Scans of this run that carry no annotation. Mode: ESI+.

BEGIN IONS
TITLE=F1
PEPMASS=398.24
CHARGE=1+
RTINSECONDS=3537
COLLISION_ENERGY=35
182.89 13
198.19 13
218.98 8
227.31 10
228.39 13
241.30 8
253.58 22
284.98 44
313.11 9
315.22 37
316.24 9
319.24 9
327.51 8
341.30 20
351.14 14
352.35 16
353.38 9
356.97 16
360.92 17
363.40 11
369.19 9
370.57 11
377.44 17
379.31 100
380.28 68
381.24 22
382.52 35
383.40 76
END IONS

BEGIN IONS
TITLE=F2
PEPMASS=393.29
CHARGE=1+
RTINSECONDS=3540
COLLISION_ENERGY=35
308.18 3
374.33 18
375.25 11
376.24 100
END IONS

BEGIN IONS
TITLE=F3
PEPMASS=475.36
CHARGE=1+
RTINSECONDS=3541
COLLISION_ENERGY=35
375.79 7
376.39 100
457.22 2
END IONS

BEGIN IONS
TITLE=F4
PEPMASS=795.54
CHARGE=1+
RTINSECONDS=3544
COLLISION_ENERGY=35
329.28 5
331.30 14
389.18 20
429.37 7
445.28 8
447.34 30
487.58 11
503.45 14
505.27 40
506.48 6
545.49 20
561.25 16
563.42 47
564.40 16
603.55 26
619.56 8
621.56 56
622.62 6
661.57 25
662.69 15
677.50 7
679.49 59
680.44 19
719.61 25
720.69 10
737.59 100
738.70 46
795.75 54
END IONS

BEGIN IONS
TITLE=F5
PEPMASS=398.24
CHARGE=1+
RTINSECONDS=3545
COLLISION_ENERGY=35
148.98 26
157.91 12
170.93 10
174.34 9
213.00 12
217.08 10
227.04 22
238.17 11
251.88 19
269.15 15
271.44 13
281.34 8
299.62 8
303.05 7
305.61 12
309.15 20
313.59 7
315.21 39
328.23 29
330.55 13
346.40 14
363.23 40
366.66 12
379.19 100
380.13 78
381.38 28
382.17 25
382.99 94
END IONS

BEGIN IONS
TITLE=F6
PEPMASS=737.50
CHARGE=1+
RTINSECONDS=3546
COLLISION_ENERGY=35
330.91 16
388.30 20
389.17 25
390.77 16
415.29 14
429.21 15
431.20 13
447.95 31
487.59 73
488.95 46
503.10 14
505.42 76
506.27 14
545.74 58
561.54 19
562.81 20
563.63 54
621.40 36
652.32 14
661.77 51
662.63 53
679.67 100
680.98 23
684.26 17
691.25 34
701.39 43
719.70 29
737.90 47
END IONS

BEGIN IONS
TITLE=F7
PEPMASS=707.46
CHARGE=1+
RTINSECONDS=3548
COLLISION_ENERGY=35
545.34 2
561.55 3
603.65 15
604.57 5
642.51 2
661.56 100
662.55 19
689.12 7
END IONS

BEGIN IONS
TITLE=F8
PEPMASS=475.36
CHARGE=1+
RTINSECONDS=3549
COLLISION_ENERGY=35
376.25 100
457.31 7
458.33 3
END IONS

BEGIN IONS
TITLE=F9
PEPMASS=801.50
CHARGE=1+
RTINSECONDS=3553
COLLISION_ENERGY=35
243.08 7
257.13 6
271.20 11
287.15 19
301.17 5
315.26 9
331.14 19
347.26 7
359.23 9
375.28 34
391.32 13
419.30 21
435.30 17
447.33 5
463.31 58
464.33 8
479.25 29
507.34 25
523.38 32
551.40 100
552.46 18
567.35 50
568.31 12
595.39 21
689.37 37
690.45 13
729.54 56
730.58 15
END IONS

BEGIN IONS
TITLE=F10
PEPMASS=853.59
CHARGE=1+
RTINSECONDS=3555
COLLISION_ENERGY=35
331.10 11
389.36 16
447.41 21
503.62 9
505.50 40
545.56 17
561.55 14
563.56 48
564.64 12
603.52 20
619.47 19
620.69 9
621.57 53
622.63 16
661.49 31
677.50 19
679.50 41
680.62 16
719.57 31
720.61 12
735.55 13
737.40 42
738.58 16
777.74 13
795.65 91
796.58 29
835.53 12
853.62 100
END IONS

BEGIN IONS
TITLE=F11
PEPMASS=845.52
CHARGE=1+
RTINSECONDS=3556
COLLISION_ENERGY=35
243.03 7
271.25 7
287.32 12
331.22 13
345.43 11
347.06 9
375.36 15
391.78 7
419.22 48
463.53 40
479.22 25
507.18 55
508.30 12
523.34 26
581.55 13
595.40 100
596.70 10
611.53 44
612.63 11
639.43 7
733.40 19
734.38 18
773.55 58
774.47 13
782.67 12
801.62 7
826.59 9
845.30 10
END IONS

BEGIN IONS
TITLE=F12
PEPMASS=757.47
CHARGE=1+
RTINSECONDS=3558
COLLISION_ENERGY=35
243.10 13
259.17 9
271.20 21
273.23 7
287.20 34
302.95 7
315.08 11
331.16 29
347.28 9
359.07 12
375.27 24
391.10 11
403.39 8
419.36 49
420.25 8
435.27 28
463.35 15
479.17 22
507.25 100
508.41 16
523.40 55
524.37 10
551.35 24
552.38 8
645.42 45
646.55 8
685.49 78
686.45 19
END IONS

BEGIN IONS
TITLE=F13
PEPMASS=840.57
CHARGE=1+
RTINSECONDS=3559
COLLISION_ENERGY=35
250.00 16
364.69 25
366.91 20
406.27 48
540.93 33
587.44 82
670.97 18
687.46 15
698.17 61
737.35 23
776.62 36
779.50 52
793.64 63
794.96 40
805.03 100
822.32 37
END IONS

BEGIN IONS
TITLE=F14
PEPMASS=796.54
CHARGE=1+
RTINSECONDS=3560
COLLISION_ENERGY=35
261.40 25
277.11 71
309.17 23
332.02 14
347.18 15
371.56 35
447.98 20
473.23 12
488.33 47
505.51 13
545.36 40
562.20 19
563.72 42
606.44 13
621.61 92
622.87 14
634.25 20
661.64 52
667.46 21
679.79 60
720.80 17
737.39 38
738.68 100
739.89 41
751.07 12
758.47 20
779.32 50
796.60 22
END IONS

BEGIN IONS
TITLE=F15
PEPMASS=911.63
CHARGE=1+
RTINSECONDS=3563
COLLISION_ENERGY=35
331.19 9
389.37 8
447.43 17
505.45 26
545.23 11
561.38 8
563.40 26
603.43 14
619.54 12
621.36 39
622.57 10
661.55 19
677.59 10
678.77 10
679.63 30
680.52 8
719.55 22
720.58 9
737.61 40
738.69 15
777.70 15
795.56 42
796.72 13
835.68 16
836.67 12
853.69 55
854.79 31
911.66 100
END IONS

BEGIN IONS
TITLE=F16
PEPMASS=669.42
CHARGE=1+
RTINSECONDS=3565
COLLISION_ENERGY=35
212.97 5
227.25 6
229.14 6
243.08 41
257.27 14
259.19 7
271.30 23
273.05 7
287.24 54
303.27 4
315.23 11
331.31 63
332.35 6
347.26 17
359.47 6
375.35 34
391.31 40
419.38 100
420.45 12
435.36 51
436.23 11
463.46 26
557.34 67
558.40 19
597.42 72
598.45 28
611.49 5
651.19 7
END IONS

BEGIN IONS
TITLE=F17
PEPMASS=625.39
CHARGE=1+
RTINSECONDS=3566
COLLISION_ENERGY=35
185.07 8
199.12 11
213.35 5
215.11 6
227.03 4
243.11 12
257.06 10
259.16 7
271.28 22
273.26 5
287.11 43
301.25 4
303.14 12
315.19 12
331.36 7
347.23 14
359.21 8
375.17 100
376.30 12
391.18 38
392.31 10
419.41 26
449.29 4
513.40 76
514.35 10
553.34 48
554.43 11
607.48 4
END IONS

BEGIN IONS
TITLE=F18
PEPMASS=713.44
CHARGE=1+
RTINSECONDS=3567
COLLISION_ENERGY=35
243.33 12
257.33 7
271.09 21
287.24 40
303.09 11
315.20 10
331.21 31
332.35 6
347.08 9
348.19 7
359.31 10
375.27 47
376.19 11
391.28 16
419.35 19
435.36 30
436.31 7
463.27 100
464.43 45
479.29 84
480.38 6
507.38 28
601.49 69
602.40 8
641.45 71
642.50 27
656.81 8
695.02 10
END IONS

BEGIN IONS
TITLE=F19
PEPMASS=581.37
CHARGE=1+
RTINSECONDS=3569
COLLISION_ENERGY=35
171.13 5
184.68 5
199.07 11
199.96 8
213.83 4
215.23 4
227.04 11
228.01 7
229.79 7
243.23 20
256.86 6
259.18 12
271.28 17
287.03 25
315.23 14
331.23 83
332.29 11
347.16 27
361.25 6
375.20 22
379.39 4
405.47 11
411.34 5
469.33 100
470.47 16
509.28 39
535.39 7
563.41 4
END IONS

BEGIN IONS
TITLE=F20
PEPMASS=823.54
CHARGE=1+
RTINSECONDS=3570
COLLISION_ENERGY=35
445.33 2
447.27 2
487.39 3
661.45 4
707.89 4
719.55 7
720.65 3
777.60 100
778.75 33
804.72 5
END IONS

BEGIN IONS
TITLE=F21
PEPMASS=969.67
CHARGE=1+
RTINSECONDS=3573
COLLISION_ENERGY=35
331.16 7
389.22 11
447.31 11
505.39 16
561.41 9
563.41 16
603.67 8
619.57 10
621.48 25
622.60 10
661.62 12
677.52 9
679.03 9
679.64 25
719.56 14
737.64 29
738.70 10
777.61 21
795.74 32
796.72 12
835.61 19
853.68 26
854.73 18
893.73 18
894.70 8
911.77 51
912.83 24
969.90 100
END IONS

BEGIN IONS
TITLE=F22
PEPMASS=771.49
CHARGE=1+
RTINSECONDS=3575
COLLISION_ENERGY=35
257.22 2
271.24 4
287.14 5
303.35 4
331.23 5
375.24 3
419.26 14
435.23 6
463.38 10
479.02 4
507.44 22
508.44 4
523.38 6
551.32 3
552.43 3
645.36 10
646.50 4
661.68 3
683.38 2
685.50 100
686.44 23
699.47 10
700.43 2
713.64 3
752.66 2
END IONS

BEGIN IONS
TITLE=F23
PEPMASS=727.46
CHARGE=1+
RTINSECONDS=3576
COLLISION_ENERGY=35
243.11 5
271.27 5
287.21 8
315.34 5
331.22 4
359.19 3
375.36 8
376.45 3
391.45 4
403.15 4
419.20 4
435.42 10
463.40 25
464.38 4
479.33 8
480.34 5
507.37 11
601.46 20
602.47 3
627.57 3
641.42 100
642.35 22
655.51 6
656.61 3
669.71 3
670.50 2
709.38 5
710.25 2
END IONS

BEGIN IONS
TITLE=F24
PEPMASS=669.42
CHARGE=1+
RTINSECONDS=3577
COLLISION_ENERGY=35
199.54 6
215.20 8
230.31 6
243.05 29
259.53 6
271.25 20
273.29 10
286.60 10
287.38 45
301.20 17
315.28 20
317.26 9
331.22 49
347.27 29
375.46 13
391.20 16
403.31 16
419.28 100
420.47 8
428.98 9
435.33 58
463.24 31
557.40 61
558.37 18
597.35 63
598.46 16
650.51 6
651.95 5
END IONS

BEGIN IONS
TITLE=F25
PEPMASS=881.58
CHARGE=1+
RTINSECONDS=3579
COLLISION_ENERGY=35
678.20 2
719.75 3
777.71 4
835.59 100
836.83 33
863.36 2
END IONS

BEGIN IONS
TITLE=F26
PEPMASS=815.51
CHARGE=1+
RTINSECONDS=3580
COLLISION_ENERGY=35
273.31 5
315.24 6
331.42 5
375.14 7
391.01 6
413.33 4
414.55 8
435.28 6
463.34 17
479.38 19
480.30 5
490.34 15
507.43 15
537.56 4
551.29 27
552.01 9
566.41 6
567.42 11
577.57 4
595.51 4
689.12 17
690.37 10
702.87 6
729.61 100
730.48 16
743.52 5
757.62 7
797.08 13
END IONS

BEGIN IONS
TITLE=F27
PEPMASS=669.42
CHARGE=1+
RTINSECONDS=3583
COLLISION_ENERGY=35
198.92 7
243.13 18
259.15 6
271.21 23
287.17 28
301.25 16
303.47 8
315.32 26
331.35 32
332.79 7
347.25 9
375.15 8
391.30 18
403.39 8
419.31 100
420.27 21
435.27 44
436.29 15
463.33 23
557.35 58
558.42 10
596.92 13
597.65 29
598.65 12
611.36 12
612.38 6
633.61 6
650.75 12
END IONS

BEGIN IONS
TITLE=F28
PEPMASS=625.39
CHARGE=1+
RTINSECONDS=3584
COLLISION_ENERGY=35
199.15 12
213.10 26
227.21 12
243.12 25
259.24 25
271.17 25
287.27 56
301.36 12
303.20 12
304.39 10
331.06 36
347.39 28
369.35 19
374.85 31
375.48 77
379.25 10
391.27 39
418.84 42
421.47 12
456.44 11
463.51 14
513.37 100
514.62 17
553.34 84
581.27 11
606.51 13
608.00 21
609.36 13
END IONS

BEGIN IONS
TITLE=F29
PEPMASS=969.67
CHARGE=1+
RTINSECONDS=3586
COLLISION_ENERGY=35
389.16 13
447.38 21
503.36 18
505.38 13
563.15 35
564.09 12
603.57 15
619.44 15
621.60 29
661.57 22
677.64 23
679.52 42
680.58 19
735.99 15
737.70 16
777.68 20
778.60 19
795.54 36
835.34 18
851.61 18
853.61 24
893.62 13
894.75 15
909.97 11
911.64 60
912.87 28
952.78 15
969.69 100
END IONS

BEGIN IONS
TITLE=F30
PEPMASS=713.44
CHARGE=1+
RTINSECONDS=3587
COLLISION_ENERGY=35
243.23 23
257.21 10
271.08 24
273.21 11
287.14 23
314.76 10
315.39 11
331.35 25
347.28 9
360.24 11
375.26 38
376.38 17
391.35 9
419.22 17
435.38 31
447.21 11
461.51 10
462.77 13
463.39 100
464.46 14
479.06 37
479.67 12
507.43 16
601.35 32
626.49 11
641.42 85
666.48 15
695.20 11
END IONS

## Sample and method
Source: Homo sapiens
MS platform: Thermo LTQ XL
Preparation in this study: Sweat pooled, frozen, lyophilized; SDS-PAGE in 2 gels (175 ug peptides or 2 ug protein), slices excised, in-gel digested, reversed-phase nanoLC-MS/MS (Easy-Spray PepMap) on LTQ XL.
Study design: In-gel proteomic characterization of pooled exercise-induced sweat to deepen coverage of the sweat protein content. Pooled sweat was separated on two SDS-PAGE gels with different loading (peptide-based vs protein-based), and gel slices were analysed.
Sample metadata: fraction: gel slice 12; treatment: exercise on treadmill; method: gel loaded with 175ug_Peptide; material: sweat
Project: The in-gel proteomic characterization of exercise-induced sweat - (part III)
